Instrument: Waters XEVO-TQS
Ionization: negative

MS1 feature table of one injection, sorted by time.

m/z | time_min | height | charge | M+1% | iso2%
111.134 | 13.06 | 6.9e5 | - | - | -
196.732 | 13.06 | 6.0e5 | - | - | -
200.894 | 13.06 | 4.9e5 | - | - | -
293.145 | 13.10 | 1.6e6 | - | - | -
119.073 | 13.10 | 1.4e6 | - | - | -
200.573 | 13.10 | 8.6e5 | - | - | -
166.898 | 13.15 | 1.9e6 | - | - | -
116.512 | 13.15 | 1.5e6 | - | - | -
217.411 | 13.15 | 7.0e5 | - | - | -
143.914 | 13.15 | 6.7e5 | - | - | -
237.065 | 13.15 | 5.9e5 | - | - | -
173.236 | 13.19 | 2.9e6 | - | - | -
154.990 | 13.19 | 1.8e6 | - | - | -
216.578 | 13.19 | 1.3e6 | - | - | -
119.201 | 13.19 | 1.0e6 | - | - | -
283.094 | 13.19 | 7.0e5 | - | - | -
202.942 | 13.19 | 4.2e5 | - | - | -
336.548 | 13.24 | 1.8e6 | - | - | -
195.260 | 13.24 | 1.4e6 | - | - | -
255.118 | 13.24 | 1.1e6 | - | - | -
336.356 | 13.24 | 7.7e5 | - | - | -
305.052 | 13.24 | 6.7e5 | - | - | -
168.627 | 13.24 | 5.5e5 | - | - | -
172.852 | 13.28 | 2.9e6 | - | - | -
116.769 | 13.28 | 2.1e6 | - | - | -
194.940 | 13.28 | 1.9e6 | - | - | -
216.514 | 13.28 | 1.2e6 | - | - | -
217.283 | 13.28 | 1.2e6 | - | - | -
174.965 | 13.28 | 1.1e6 | - | - | -
211.201 | 13.28 | 7.3e5 | - | - | -
283.222 | 13.28 | 7.0e5 | - | - | -
222.724 | 13.28 | 5.7e5 | - | - | -
116.640 | 13.32 | 2.2e6 | - | - | -
195.004 | 13.32 | 2.2e6 | - | - | -
194.748 | 13.32 | 2.0e6 | - | - | -
200.958 | 13.32 | 1.2e6 | - | - | -
137.128 | 13.32 | 1.1e6 | - | - | -
174.197 | 13.32 | 1.0e6 | - | - | -
194.427 | 13.32 | 7.7e5 | - | - | -
256.847 | 13.32 | 7.3e5 | - | - | -
